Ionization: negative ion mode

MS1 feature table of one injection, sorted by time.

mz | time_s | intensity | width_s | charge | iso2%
319.743 | 520 | 1.2e1 | 8 | - | -
242.854 | 521 | 2.0e1 | 8 | - | -
647.621 | 521 | 1.1e1 | 12 | - | -
117.924 | 521 | 1.1e1 | 43 | - | -
357.718 | 521 | 1.0e1 | 6 | - | -
102.933 | 522 | 3.2e1 | 14 | - | -
562.677 | 522 | 1.9e1 | 4 | - | -
178.850 | 522 | 1.8e1 | 6 | - | -
442.681 | 522 | 1.7e1 | 6 | - | -
305.846 | 522 | 1.0e1 | 6 | - | -
418.785 | 523 | 2.9e1 | 29 | - | -
174.862 | 523 | 1.8e1 | 6 | - | -
429.797 | 525 | 2.7e1 | 18 | - | -
324.747 | 525 | 1.5e1 | 10 | - | -
616.618 | 525 | 1.1e1 | 8 | - | -
303.774 | 526 | 3.5e1 | 12 | - | -
261.812 | 526 | 1.8e1 | 12 | - | -
383.691 | 526 | 6.4e0 | 6 | - | -
300.777 | 527 | 3.3e1 | 17 | - | -
364.732 | 527 | 2.5e1 | 9 | - | -
204.880 | 527 | 1.2e1 | 15 | - | -
142.894 | 529 | 2.6e1 | 33 | - | -
301.782 | 529 | 2.4e1 | 16 | - | -
187.882 | 529 | 1.9e1 | 7 | - | -
219.821 | 529 | 1.3e1 | 16 | - | -
215.822 | 529 | 1.1e1 | 13 | - | -
192.922 | 529 | 1.0e1 | 9 | - | -
607.621 | 529 | 7.1e0 | 10 | - | -
220.824 | 530 | 2.7e1 | 9 | - | -
318.749 | 530 | 2.6e1 | 24 | - | -
344.847 | 531 | 2.4e1 | 5 | - | -
216.824 | 531 | 1.9e1 | 10 | - | -
402.797 | 531 | 1.6e1 | 5 | - | -
294.800 | 531 | 1.5e1 | 7 | - | -
262.819 | 532 | 2.9e1 | 8 | - | -
436.688 | 532 | 1.4e1 | 7 | - | -
558.632 | 532 | 1.2e1 | 8 | - | -
248.932 | 533 | 2.0e1 | 7 | - | -
564.707 | 534 | 1.4e1 | 9 | - | -
295.795 | 534 | 1.1e1 | 13 | - | -
214.829 | 534 | 1.1e1 | 8 | - | -
240.860 | 535 | 3.3e1 | 22 | - | -
102.931 | 535 | 2.8e1 | 18 | - | -
300.788 | 535 | 2.8e1 | 8 | - | -
362.712 | 535 | 2.1e1 | 12 | - | -
316.858 | 535 | 1.8e1 | 35 | - | -
117.929 | 535 | 1.5e1 | 8 | - | -
246.851 | 536 | 2.1e1 | 17 | - | -
176.852 | 536 | 2.0e1 | 17 | - | -
360.710 | 536 | 1.7e1 | 10 | - | -
479.688 | 536 | 1.4e1 | 7 | - | -
646.581 | 536 | 1.3e1 | 8 | - | -
174.896 | 536 | 1.2e1 | 22 | - | -
250.931 | 536 | 1.1e1 | 9 | - | -
260.820 | 537 | 2.2e1 | 11 | - | -
271.855 | 537 | 1.2e1 | 9 | - | -
218.821 | 538 | 2.3e1 | 21 | - | -
190.886 | 538 | 2.2e1 | 8 | - | -
430.790 | 538 | 1.4e1 | 13 | - | -
586.586 | 538 | 9.0e0 | 7 | - | -
219.820 | 539 | 1.6e1 | 7 | - | -
187.880 | 539 | 1.5e1 | 10 | - | -
158.932 | 539 | 1.1e1 | 12 | - | -
340.849 | 540 | 3.2e1 | 10 | - | -
189.878 | 540 | 1.2e1 | 14 | - | -
260.810 | 541 | 2.1e1 | 20 | - | -
320.740 | 541 | 2.0e1 | 24 | - | -
496.703 | 541 | 1.8e1 | 6 | - | -
134.888 | 541 | 9.1e0 | 7 | - | -
298.790 | 542 | 2.9e1 | 21 | - | -
310.771 | 542 | 2.5e1 | 10 | - | -
174.858 | 542 | 2.3e1 | 29 | - | -
638.994 | 542 | 1.7e1 | 7 | - | -
503.711 | 542 | 1.1e1 | 5 | - | -
174.891 | 543 | 1.5e1 | 17 | - | -
637.009 | 544 | 3.3e1 | 6 | - | -
531.060 | 544 | 2.9e1 | 7 | - | -
782.915 | 544 | 2.5e1 | 9 | - | -
526.081 | 544 | 2.5e1 | 13 | - | -
636.012 | 544 | 2.5e1 | 13 | - | -
448.682 | 544 | 1.3e1 | 9 | - | -
220.821 | 545 | 3.1e1 | 13 | - | -
137.005 | 545 | 2.0e1 | 29 | - | -
630.967 | 545 | 1.8e1 | 9 | - | -
184.883 | 546 | 1.6e1 | 8 | - | -
192.881 | 546 | 1.3e1 | 10 | - | -
402.797 | 546 | 1.3e1 | 10 | - | -
776.870 | 546 | 8.9e0 | 12 | - | -
318.754 | 547 | 2.0e1 | 12 | - | -
262.808 | 547 | 1.7e1 | 8 | - | -
677.579 | 547 | 1.2e1 | 9 | - | -
429.791 | 548 | 3.1e1 | 44 | - | -
636.994 | 548 | 3.1e1 | 10 | - | -
632.963 | 548 | 2.6e1 | 8 | - | -
299.786 | 548 | 1.8e1 | 7 | - | -
254.833 | 548 | 9.6e0 | 7 | - | -
363.714 | 549 | 1.9e1 | 12 | - | -
250.941 | 549 | 1.2e1 | 6 | - | -
293.170 | 551 | 3.2e1 | 10 | - | -
148.896 | 551 | 2.1e1 | 16 | - | -
117.924 | 551 | 1.7e1 | 27 | - | -
184.889 | 551 | 1.6e1 | 6 | - | -
527.694 | 552 | 1.7e1 | 5 | - | -
221.149 | 552 | 1.7e1 | 11 | - | -
293.170 | 553 | 3.2e1 | 10 | - | -
222.823 | 553 | 1.9e1 | 6 | - | -
178.847 | 553 | 1.5e1 | 8 | - | -
163.886 | 553 | 1.3e1 | 9 | - | -
316.746 | 553 | 1.3e1 | 14 | - | -
303.775 | 554 | 2.2e1 | 11 | - | -
218.828 | 554 | 2.0e1 | 9 | - | -
246.928 | 554 | 1.2e1 | 8 | - | -
123.965 | 554 | 1.1e1 | 7 | - | -
102.964 | 554 | 8.7e0 | 7 | - | -
262.809 | 555 | 2.3e1 | 6 | - | -
377.691 | 555 | 1.1e1 | 11 | - | -
655.632 | 555 | 9.1e0 | 11 | - | -
201.887 | 555 | 6.6e0 | 5 | - | -
308.778 | 556 | 3.4e1 | 15 | - | -
188.881 | 556 | 1.9e1 | 44 | - | -
416.757 | 556 | 1.8e1 | 12 | - | -
216.822 | 556 | 1.8e1 | 10 | - | -
189.882 | 556 | 1.6e1 | 8 | - | -
293.165 | 557 | 1.8e1 | 7 | - | -
264.813 | 557 | 1.6e1 | 17 | - | -
563.643 | 557 | 9.1e0 | 11 | - | -
318.745 | 558 | 2.0e1 | 18 | - | -
218.819 | 558 | 1.9e1 | 11 | - | -
214.818 | 558 | 1.5e1 | 14 | - | -
340.850 | 559 | 2.8e1 | 10 | - | -
300.779 | 559 | 2.8e1 | 35 | - | -
100.930 | 559 | 2.5e1 | 44 | - | -
220.820 | 559 | 2.0e1 | 9 | - | -
239.868 | 559 | 1.4e1 | 8 | - | -
245.814 | 559 | 1.4e1 | 14 | - | -
319.748 | 559 | 1.3e1 | 5 | - | -
128.924 | 559 | 6.1e0 | 5 | - | -
342.846 | 560 | 1.9e1 | 6 | - | -
446.710 | 560 | 1.9e1 | 9 | - | -
176.855 | 560 | 1.9e1 | 6 | - | -
429.796 | 561 | 3.1e1 | 11 | - | -
299.785 | 561 | 1.8e1 | 9 | - | -
309.783 | 561 | 1.4e1 | 7 | - | -
442.695 | 561 | 1.1e1 | 8 | - | -
616.662 | 562 | 1.5e1 | 11 | - | -
542.723 | 562 | 1.3e1 | 13 | - | -
401.795 | 563 | 2.0e1 | 22 | - | -
114.936 | 563 | 1.1e1 | 14 | - | -
418.776 | 564 | 2.9e1 | 7 | - | -
217.824 | 564 | 1.6e1 | 12 | - | -
303.777 | 565 | 3.4e1 | 26 | - | -
187.882 | 565 | 1.8e1 | 11 | - | -
261.817 | 565 | 1.6e1 | 8 | - | -
237.868 | 565 | 1.5e1 | 7 | - | -
447.672 | 565 | 9.1e0 | 6 | - | -
670.581 | 565 | 9.1e0 | 6 | - | -
118.921 | 566 | 9.0e0 | 17 | - | -
344.847 | 567 | 2.9e1 | 5 | - | -
443.675 | 567 | 1.2e1 | 8 | - | -
490.664 | 567 | 9.8e0 | 14 | - | -
123.969 | 567 | 7.7e0 | 11 | - | -
244.852 | 568 | 2.2e1 | 8 | - | -
112.982 | 568 | 9.1e0 | 22 | - | -
270.854 | 569 | 2.7e1 | 6 | - | -
307.778 | 569 | 2.7e1 | 18 | - | -
457.777 | 569 | 2.1e1 | 29 | - | -
166.885 | 570 | 2.3e1 | 21 | - | -
309.776 | 571 | 2.1e1 | 6 | - | -
430.793 | 572 | 1.4e1 | 10 | - | -
316.860 | 572 | 1.3e1 | 8 | - | -
503.729 | 573 | 1.5e1 | 9 | - | -
484.665 | 573 | 1.4e1 | 8 | - | -
184.884 | 574 | 1.6e1 | 28 | - | -
250.939 | 574 | 1.5e1 | 9 | - | -
178.842 | 574 | 1.4e1 | 9 | - | -
542.704 | 574 | 1.4e1 | 6 | - | -
484.657 | 574 | 1.1e1 | 10 | - | -
263.805 | 574 | 9.6e0 | 4 | - | -
447.810 | 574 | 8.7e0 | 7 | - | -
202.889 | 575 | 3.3e1 | 29 | - | -
262.807 | 575 | 2.3e1 | 5 | - | -
418.777 | 575 | 2.2e1 | 14 | - | -
101.963 | 575 | 1.7e1 | 15 | - | -
305.776 | 576 | 3.3e1 | 11 | - | -
368.969 | 576 | 2.3e1 | 16 | - | -
237.857 | 576 | 1.1e1 | 9 | - | -
102.962 | 576 | 7.9e0 | 13 | - | -
484.731 | 576 | 7.8e0 | 6 | - | -
366.709 | 577 | 1.4e1 | 12 | - | -
340.845 | 579 | 3.5e1 | 18 | - | -
140.897 | 579 | 2.5e1 | 5 | - | -
242.856 | 579 | 2.0e1 | 9 | - | -
256.823 | 579 | 1.9e1 | 8 | - | -
239.811 | 579 | 7.3e0 | 9 | - | -
429.788 | 580 | 2.7e1 | 21 | - | -
496.710 | 580 | 2.1e1 | 14 | - | -
218.824 | 580 | 1.9e1 | 28 | - | -
298.789 | 580 | 1.8e1 | 8 | - | -
345.849 | 580 | 1.2e1 | 11 | - | -
243.852 | 580 | 1.2e1 | 8 | - | -
300.867 | 580 | 1.1e1 | 12 | - | -
240.860 | 581 | 2.5e1 | 10 | - | -
410.707 | 581 | 1.4e1 | 8 | - | -
214.822 | 581 | 1.2e1 | 10 | - | -
136.893 | 581 | 8.1e0 | 9 | - | -
118.891 | 581 | 5.9e0 | 6 | - | -
240.862 | 582 | 2.7e1 | 9 | - | -
137.004 | 582 | 1.9e1 | 41 | - | -
420.779 | 582 | 1.4e1 | 9 | - | -
204.880 | 582 | 1.2e1 | 10 | - | -
243.856 | 582 | 1.1e1 | 8 | - | -
674.569 | 582 | 1.0e1 | 8 | - | -
321.745 | 583 | 1.7e1 | 6 | - | -
208.863 | 583 | 7.1e0 | 12 | - | -
401.799 | 584 | 2.1e1 | 13 | - | -
319.750 | 584 | 1.6e1 | 15 | - | -
260.811 | 584 | 1.5e1 | 12 | - | -
316.856 | 584 | 1.4e1 | 9 | - | -
324.745 | 584 | 1.1e1 | 15 | - | -
628.631 | 584 | 9.1e0 | 9 | - | -
199.843 | 584 | 6.1e0 | 9 | - | -
538.683 | 585 | 1.8e1 | 13 | - | -
248.931 | 585 | 1.4e1 | 23 | - | -
163.882 | 585 | 1.3e1 | 17 | - | -
412.746 | 585 | 1.0e1 | 8 | - | -
647.651 | 585 | 7.1e0 | 8 | - | -
307.779 | 586 | 3.3e1 | 10 | - | -
340.856 | 586 | 2.7e1 | 14 | - | -
180.856 | 586 | 1.8e1 | 12 | - | -
126.904 | 586 | 1.1e1 | 20 | - | -
417.767 | 586 | 7.1e0 | 6 | - | -
102.932 | 587 | 3.0e1 | 6 | - | -
296.785 | 587 | 1.9e1 | 19 | - | -
390.784 | 587 | 1.6e1 | 8 | - | -
188.882 | 587 | 1.3e1 | 6 | - | -
401.708 | 587 | 1.3e1 | 9 | - | -
271.858 | 587 | 1.1e1 | 7 | - | -
201.888 | 587 | 1.0e1 | 11 | - | -
208.863 | 587 | 7.1e0 | 12 | - | -
344.848 | 588 | 3.2e1 | 9 | - | -
166.888 | 588 | 1.5e1 | 10 | - | -
174.895 | 588 | 1.1e1 | 11 | - | -
180.938 | 588 | 7.1e0 | 6 | - | -
244.852 | 589 | 1.7e1 | 11 | - | -
316.860 | 589 | 1.4e1 | 11 | - | -
383.775 | 589 | 1.1e1 | 7 | - | -
174.855 | 590 | 2.9e1 | 10 | - | -
429.789 | 590 | 2.9e1 | 18 | - | -
320.745 | 590 | 2.3e1 | 9 | - | -
342.843 | 590 | 2.1e1 | 5 | - | -
187.884 | 590 | 1.5e1 | 24 | - | -
294.781 | 590 | 1.3e1 | 7 | - | -
487.689 | 590 | 1.2e1 | 12 | - | -
590.620 | 590 | 9.1e0 | 10 | - | -
388.694 | 590 | 5.2e0 | 10 | - | -
531.702 | 591 | 2.0e1 | 8 | - | -
136.888 | 591 | 2.0e1 | 8 | - | -
310.775 | 591 | 1.7e1 | 4 | - | -
174.891 | 591 | 1.5e1 | 16 | - | -
237.866 | 591 | 1.3e1 | 7 | - | -
143.894 | 592 | 3.3e1 | 119 | - | -
148.897 | 592 | 2.9e1 | 16 | - | -
134.889 | 592 | 9.1e0 | 15 | - | -
259.814 | 593 | 1.8e1 | 10 | - | -
117.923 | 593 | 1.7e1 | 8 | - | -
562.703 | 593 | 1.6e1 | 9 | - | -
177.858 | 593 | 9.8e0 | 5 | - | -
128.927 | 593 | 8.1e0 | 19 | - | -
184.887 | 594 | 1.7e1 | 6 | - | -
101.968 | 594 | 1.6e1 | 9 | - | -
188.884 | 594 | 1.2e1 | 6 | - | -
140.895 | 596 | 2.7e1 | 29 | - | -
318.749 | 596 | 2.1e1 | 10 | - | -
301.776 | 596 | 2.0e1 | 7 | - | -
542.724 | 596 | 1.0e1 | 8 | - | -
264.816 | 597 | 2.0e1 | 17 | - | -
248.936 | 597 | 1.0e1 | 6 | - | -
731.551 | 597 | 8.3e0 | 8 | - | -
201.885 | 597 | 8.1e0 | 5 | - | -
307.771 | 598 | 2.1e1 | 9 | - | -
220.823 | 598 | 2.1e1 | 26 | - | -
118.922 | 598 | 1.3e1 | 6 | - | -
240.861 | 599 | 2.4e1 | 10 | - | -
303.780 | 599 | 2.1e1 | 9 | - | -
401.802 | 599 | 1.9e1 | 6 | - | -
142.889 | 600 | 2.8e1 | 73 | - | -
401.791 | 600 | 2.4e1 | 14 | - | -
242.859 | 600 | 2.2e1 | 8 | - | -
166.885 | 600 | 2.1e1 | 8 | - | -
184.882 | 600 | 2.0e1 | 8 | - | -
346.818 | 600 | 1.4e1 | 9 | - | -
112.985 | 600 | 1.1e1 | 11 | - | -
158.935 | 600 | 9.1e0 | 8 | - | -
435.667 | 600 | 6.1e0 | 9 | - | -
103.917 | 600 | 6.1e0 | 16 | - | -
202.888 | 601 | 3.4e1 | 22 | - | -
531.701 | 601 | 2.4e1 | 9 | - | -
261.818 | 601 | 1.7e1 | 6 | - | -
571.690 | 601 | 7.2e0 | 6 | - | -
190.884 | 602 | 3.4e1 | 10 | - | -
320.737 | 602 | 2.0e1 | 9 | - | -
420.775 | 602 | 1.9e1 | 9 | - | -
464.774 | 602 | 1.0e1 | 10 | - | -
340.849 | 603 | 2.7e1 | 10 | - | -
146.924 | 603 | 2.2e1 | 5 | - | -
296.789 | 603 | 1.8e1 | 11 | - | -
390.794 | 603 | 1.6e1 | 8 | - | -
246.855 | 604 | 2.1e1 | 11 | - | -
532.712 | 604 | 1.3e1 | 9 | - | -
239.863 | 604 | 8.1e0 | 9 | - | -
240.856 | 605 | 3.0e1 | 21 | - | -
362.718 | 605 | 1.9e1 | 11 | - | -
178.844 | 605 | 1.6e1 | 13 | - | -
238.856 | 605 | 1.3e1 | 9 | - | -
304.782 | 607 | 3.3e1 | 12 | - | -
100.930 | 607 | 3.0e1 | 26 | - | -
192.919 | 607 | 1.2e1 | 7 | - | -
112.981 | 607 | 8.1e0 | 7 | - | -
163.883 | 608 | 1.3e1 | 7 | - | -
102.959 | 608 | 1.2e1 | 5 | - | -
101.964 | 609 | 1.5e1 | 22 | - | -
614.646 | 609 | 1.2e1 | 6 | - | -
494.712 | 610 | 2.4e1 | 12 | - | -
533.703 | 610 | 2.3e1 | 10 | - | -
362.730 | 610 | 1.9e1 | 9 | - | -
301.779 | 610 | 1.8e1 | 7 | - | -
420.770 | 610 | 1.3e1 | 8 | - | -
163.888 | 610 | 1.2e1 | 8 | - | -
248.934 | 610 | 9.0e0 | 4 | - | -
401.801 | 611 | 2.1e1 | 12 | - | -
418.772 | 611 | 1.7e1 | 8 | - | -
316.860 | 611 | 1.6e1 | 13 | - | -
444.697 | 611 | 1.4e1 | 16 | - | -
189.879 | 611 | 1.0e1 | 5 | - | -
188.883 | 612 | 1.4e1 | 7 | - | -
308.768 | 613 | 3.4e1 | 8 | - | -
342.846 | 613 | 2.5e1 | 23 | - | -
176.853 | 613 | 2.3e1 | 10 | - | -
405.698 | 613 | 1.0e1 | 13 | - | -
198.893 | 613 | 7.1e0 | 9 | - | -
307.771 | 614 | 2.1e1 | 12 | - | -
297.801 | 614 | 1.2e1 | 11 | - | -
479.682 | 614 | 8.5e0 | 8 | - | -
186.883 | 615 | 1.3e1 | 26 | - | -
446.682 | 615 | 1.0e1 | 9 | - | -
300.864 | 615 | 8.1e0 | 8 | - | -
418.780 | 616 | 2.3e1 | 9 | - | -
242.867 | 616 | 1.6e1 | 10 | - | -
249.143 | 616 | 1.4e1 | 13 | - | -
126.900 | 617 | 1.1e1 | 5 | - | -
364.722 | 618 | 2.3e1 | 7 | - | -
320.751 | 618 | 2.2e1 | 10 | - | -
310.769 | 618 | 2.1e1 | 9 | - | -
190.886 | 618 | 1.9e1 | 7 | - | -
192.924 | 618 | 9.1e0 | 14 | - | -
312.779 | 618 | 8.1e0 | 8 | - | -
340.846 | 619 | 2.0e1 | 5 | - | -
530.686 | 619 | 1.0e1 | 11 | - | -
235.805 | 619 | 8.2e0 | 11 | - | -
488.773 | 620 | 2.1e1 | 9 | - | -
134.890 | 620 | 1.3e1 | 23 | - | -
128.926 | 620 | 6.1e0 | 5 | - | -
140.896 | 621 | 2.6e1 | 20 | - | -
174.888 | 621 | 1.7e1 | 9 | - | -
413.750 | 621 | 8.1e0 | 12 | - | -
416.766 | 622 | 2.1e1 | 8 | - | -
158.935 | 622 | 9.7e0 | 9 | - | -
271.864 | 622 | 9.1e0 | 6 | - | -
531.702 | 623 | 2.4e1 | 8 | - | -
136.892 | 623 | 1.3e1 | 7 | - | -
410.741 | 623 | 1.3e1 | 11 | - | -
257.816 | 623 | 1.3e1 | 7 | - | -
166.893 | 623 | 9.1e0 | 7 | - | -
302.773 | 624 | 3.1e1 | 15 | - | -
310.779 | 624 | 2.7e1 | 7 | - | -
188.880 | 624 | 1.7e1 | 16 | - | -
562.710 | 624 | 1.3e1 | 9 | - | -
250.938 | 624 | 1.2e1 | 11 | - | -
458.771 | 624 | 8.1e0 | 5 | - | -
256.827 | 625 | 2.1e1 | 8 | - | -
101.966 | 625 | 2.0e1 | 4 | - | -
146.928 | 626 | 2.9e1 | 12 | - | -
176.856 | 626 | 2.2e1 | 7 | - | -
117.925 | 627 | 2.4e1 | 22 | - | -
490.771 | 627 | 1.5e1 | 10 | - | -
114.933 | 627 | 1.0e1 | 9 | - | -
407.695 | 627 | 7.1e0 | 9 | - | -
362.712 | 629 | 2.4e1 | 8 | - | -
418.788 | 629 | 2.0e1 | 12 | - | -
238.866 | 629 | 1.8e1 | 11 | - | -
319.744 | 629 | 1.5e1 | 10 | - | -
112.981 | 629 | 1.2e1 | 17 | - | -
302.780 | 630 | 3.4e1 | 36 | - | -
304.774 | 630 | 3.1e1 | 7 | - | -
145.895 | 630 | 2.4e1 | 28 | - | -
346.804 | 630 | 1.2e1 | 10 | - | -
186.880 | 631 | 1.2e1 | 13 | - | -
760.548 | 631 | 7.1e0 | 12 | - | -
129.925 | 632 | 1.0e1 | 7 | - | -
344.849 | 633 | 3.1e1 | 10 | - | -
